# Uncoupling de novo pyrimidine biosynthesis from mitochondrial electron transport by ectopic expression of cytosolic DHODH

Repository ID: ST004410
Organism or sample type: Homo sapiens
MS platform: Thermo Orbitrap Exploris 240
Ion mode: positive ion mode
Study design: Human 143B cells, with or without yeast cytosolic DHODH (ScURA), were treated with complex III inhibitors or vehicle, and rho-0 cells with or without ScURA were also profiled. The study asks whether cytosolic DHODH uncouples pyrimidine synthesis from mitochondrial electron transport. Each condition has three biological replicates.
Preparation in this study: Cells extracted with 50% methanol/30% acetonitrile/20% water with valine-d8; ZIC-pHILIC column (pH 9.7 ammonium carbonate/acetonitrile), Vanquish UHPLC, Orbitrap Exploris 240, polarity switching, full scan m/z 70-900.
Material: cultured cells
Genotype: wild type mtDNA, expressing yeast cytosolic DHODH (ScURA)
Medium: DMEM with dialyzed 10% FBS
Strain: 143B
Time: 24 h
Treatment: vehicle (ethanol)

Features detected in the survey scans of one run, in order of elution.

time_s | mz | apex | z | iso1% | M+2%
92 | 270.170 | 1.2e5 | - | - | -
93 | 253.128 | 8.9e5 | - | - | -
93 | 217.155 | 8.7e5 | - | - | -
93 | 186.112 | 8.5e5 | - | - | -
93 | 188.128 | 8.0e5 | - | - | -
93 | 456.126 | 7.5e5 | - | - | -
93 | 314.181 | 7.4e5 | - | - | -
93 | 515.170 | 7.1e5 | - | - | -
93 | 240.142 | 6.5e5 | - | - | -
93 | 270.155 | 6.3e5 | - | - | -
93 | 203.139 | 5.8e5 | - | - | -
93 | 228.123 | 5.5e5 | - | - | -
93 | 176.074 | 5.1e5 | - | - | -
93 | 233.150 | 4.9e5 | - | - | -
93 | 202.144 | 4.9e5 | - | - | -
93 | 219.113 | 4.9e5 | - | - | -
93 | 226.144 | 4.7e5 | - | - | -
93 | 325.122 | 4.5e5 | - | - | -
93 | 245.138 | 4.4e5 | - | - | -
93 | 169.086 | 4.2e5 | - | - | -
93 | 212.149 | 4.2e5 | - | - | -
93 | 170.154 | 3.9e5 | - | - | -
93 | 244.154 | 3.9e5 | - | - | -
93 | 212.128 | 3.8e5 | - | - | -
93 | 185.117 | 3.8e5 | - | - | -
93 | 284.197 | 3.8e5 | - | - | -
93 | 200.128 | 3.3e5 | - | - | -
93 | 196.097 | 3.1e5 | - | - | -
93 | 227.128 | 3.1e5 | - | - | -
93 | 199.096 | 3.1e5 | - | - | -
93 | 133.086 | 3.1e5 | - | - | -
93 | 201.112 | 3.0e5 | - | - | -
93 | 174.112 | 3.0e5 | - | - | -
93 | 240.123 | 2.9e5 | - | - | -
93 | 202.086 | 2.7e5 | - | - | -
93 | 232.154 | 2.7e5 | - | - | -
93 | 230.139 | 2.6e5 | - | - | -
93 | 222.112 | 2.6e5 | - | - | -
93 | 187.096 | 2.6e5 | - | - | -
93 | 226.107 | 2.6e5 | - | - | -
93 | 177.112 | 2.5e5 | - | - | -
93 | 214.144 | 2.5e5 | - | - | -
93 | 166.086 | 2.3e5 | - | - | -
93 | 261.121 | 2.3e5 | - | - | -
93 | 182.118 | 2.3e5 | - | - | -
93 | 126.091 | 2.1e5 | - | - | -
93 | 242.139 | 2.0e5 | - | - | -
93 | 272.149 | 1.8e5 | - | - | -
93 | 196.133 | 1.7e5 | - | - | -
93 | 276.181 | 1.7e5 | - | - | -
93 | 178.086 | 1.7e5 | - | - | -
93 | 274.165 | 1.7e5 | - | - | -
93 | 156.102 | 1.7e5 | - | - | -
93 | 180.138 | 1.6e5 | - | - | -
93 | 181.086 | 1.6e5 | - | - | -
93 | 298.186 | 1.6e5 | - | - | -
93 | 168.102 | 1.6e5 | - | - | -
93 | 288.181 | 1.6e5 | - | - | -
93 | 257.139 | 1.6e5 | - | - | -
93 | 268.155 | 1.6e5 | - | - | -
93 | 121.101 | 1.5e5 | - | - | -
93 | 246.134 | 1.5e5 | - | - | -
93 | 234.134 | 1.5e5 | - | - | -
93 | 304.175 | 1.5e5 | - | - | -
93 | 210.113 | 1.4e5 | - | - | -
93 | 166.123 | 1.3e5 | - | - | -
93 | 207.102 | 1.3e5 | - | - | -
93 | 208.097 | 1.3e5 | - | - | -
93 | 236.128 | 1.2e5 | - | - | -
93 | 254.139 | 1.2e5 | - | - | -
93 | 240.171 | 1.2e5 | - | - | -
94 | 194.118 | 7.2e5 | - | - | -
94 | 307.115 | 7.1e5 | - | - | -
94 | 89.060 | 2.9e5 | - | - | -
94 | 204.123 | 2.6e5 | - | - | -
94 | 388.196 | 2.1e5 | - | - | -
94 | 189.123 | 2.0e5 | - | - | -
94 | 152.107 | 1.7e5 | - | - | -
95 | 353.117 | 1.2e6 | 1 | 21 | -
95 | 214.091 | 6.7e5 | - | - | -
95 | 330.191 | 5.6e5 | - | - | -
95 | 86.060 | 3.4e5 | - | - | -
95 | 156.981 | 2.8e5 | - | - | -
95 | 413.266 | 1.6e5 | - | - | -
95 | 494.348 | 1.1e5 | - | - | -
95 | 142.086 | 9.8e4 | - | - | -
95 | 157.988 | 9.1e4 | - | - | -
96 | 216.066 | 2.4e5 | - | - | -
96 | 360.232 | 9.0e4 | - | - | -
96 | 266.013 | 7.1e4 | - | - | -
97 | 74.096 | 1.1e6 | - | - | -
97 | 146.165 | 5.1e5 | - | - | -
97 | 176.971 | 1.3e5 | - | - | -
97 | 237.196 | 1.1e5 | - | - | -
97 | 213.094 | 1.1e5 | - | - | -
97 | 323.089 | 1.0e5 | - | - | -
97 | 148.043 | 9.4e4 | - | - | -
97 | 89.107 | 8.9e4 | - | - | -
97 | 142.948 | 8.3e4 | - | - | -
97 | 701.560 | 7.5e4 | - | - | -
97 | 102.128 | 7.0e4 | - | - | -
98 | 172.097 | 7.5e5 | 1 | 12 | -
98 | 168.123 | 4.4e5 | - | - | -
98 | 158.096 | 2.2e5 | - | - | -
98 | 227.175 | 2.0e5 | - | - | -
98 | 72.081 | 1.9e5 | - | - | -
98 | 144.982 | 1.8e5 | - | - | -
98 | 146.096 | 1.4e5 | - | - | -
98 | 273.091 | 9.7e4 | - | - | -
98 | 127.087 | 7.1e4 | - | - | -
99 | 232.112 | 1.0e5 | - | - | -
99 | 102.091 | 9.7e4 | - | - | -
99 | 210.197 | 9.6e4 | - | - | -
99 | 198.076 | 7.5e4 | - | - | -
100 | 355.064 | 2.9e5 | 1 | 30 | -
100 | 235.080 | 1.7e5 | - | - | -
100 | 236.073 | 1.4e5 | - | - | -
100 | 258.074 | 1.3e5 | - | - | -
100 | 213.095 | 1.1e5 | - | - | -
100 | 410.041 | 1.0e5 | - | - | -
100 | 354.036 | 8.3e4 | - | - | -
101 | 202.107 | 5.4e5 | - | - | -
101 | 156.081 | 3.8e5 | 1 | 15 | -
101 | 184.097 | 2.6e5 | - | - | -
101 | 271.075 | 2.0e5 | - | - | -
101 | 299.100 | 1.8e5 | - | - | -
101 | 206.139 | 1.3e5 | - | - | -
101 | 138.091 | 1.2e5 | - | - | -
101 | 423.183 | 8.4e4 | - | - | -
101 | 70.065 | 8.0e4 | - | - | -
102 | 167.154 | 1.7e5 | - | - | -
102 | 90.055 | 7.8e4 | - | - | -
102 | 399.028 | 7.5e4 | - | - | -
102 | 232.040 | 7.2e4 | - | - | -
102 | 308.091 | 6.7e4 | - | - | -
103 | 130.086 | 2.8e5 | - | - | -
103 | 114.094 | 1.7e5 | - | - | -
103 | 264.082 | 1.5e5 | - | - | -
103 | 453.188 | 1.5e5 | - | - | -
103 | 146.027 | 1.2e5 | - | - | -
103 | 198.953 | 8.4e4 | - | - | -
103 | 124.076 | 7.9e4 | - | - | -
103 | 257.153 | 7.5e4 | - | - | -
103 | 300.093 | 7.4e4 | - | - | -
104 | 160.076 | 1.8e5 | - | - | -
104 | 139.050 | 9.1e4 | - | - | -
104 | 97.991 | 6.9e4 | - | - | -
105 | 178.107 | 1.1e5 | - | - | -
105 | 166.107 | 1.1e5 | - | - | -
105 | 212.102 | 9.6e4 | - | - | -
105 | 158.165 | 9.0e4 | - | - | -
105 | 146.980 | 8.4e4 | - | - | -
105 | 220.935 | 1.2e5 | - | - | -
105 | 114.094 | 1.1e5 | - | - | -
105 | 164.930 | 8.4e4 | - | - | -
106 | 250.051 | 5.1e5 | - | - | -
107 | 167.093 | 1.8e5 | - | - | -
107 | 173.071 | 9.3e4 | - | - | -
107 | 156.991 | 9.2e4 | - | - | -
107 | 188.092 | 7.1e4 | - | - | -
108 | 100.039 | 1.0e5 | - | - | -
109 | 110.060 | 1.4e5 | - | - | -
109 | 296.052 | 1.1e5 | - | - | -
111 | 139.123 | 9.4e4 | - | - | -
112 | 445.165 | 2.5e5 | - | - | -
112 | 166.975 | 1.1e5 | - | - | -
112 | 256.059 | 1.1e5 | - | - | -
114 | 212.033 | 1.4e5 | - | - | -
115 | 62.982 | 8.7e4 | - | - | -
115 | 402.358 | 6.9e4 | - | - | -
115 | 319.055 | 6.7e4 | - | - | -
115 | 234.918 | 6.6e4 | - | - | -
119 | 128.954 | 2.7e5 | - | - | -
120 | 242.100 | 2.6e5 | - | - | -
129 | 85.076 | 4.9e5 | - | - | -
129 | 98.071 | 2.4e5 | - | - | -
129 | 103.087 | 1.9e5 | - | - | -
130 | 136.112 | 7.0e4 | - | - | -
135 | 85.076 | 7.9e5 | - | - | -
135 | 74.060 | 5.3e5 | - | - | -
135 | 98.071 | 2.3e5 | - | - | -
135 | 103.087 | 2.1e5 | - | - | -
136 | 182.165 | 8.9e4 | - | - | -
141 | 123.055 | 1.0e6 | - | - | -
142 | 85.076 | 8.7e5 | - | - | -
142 | 74.060 | 4.0e5 | - | - | -
142 | 98.071 | 3.0e5 | - | - | -
142 | 103.087 | 1.8e5 | - | - | -
142 | 680.481 | 9.2e4 | - | - | -
147 | 85.076 | 8.1e5 | - | - | -
147 | 98.071 | 5.1e5 | - | - | -
147 | 124.087 | 2.3e5 | - | - | -
147 | 101.071 | 2.0e5 | - | - | -
147 | 332.186 | 1.1e5 | 1 | 20 | -
147 | 99.055 | 1.0e5 | - | - | -
147 | 122.071 | 8.2e4 | - | - | -
148 | 313.176 | 1.7e5 | - | - | -
148 | 383.218 | 7.5e4 | - | - | -
148 | 331.202 | 7.1e4 | - | - | -
149 | 214.253 | 4.9e5 | 1 | 15 | -
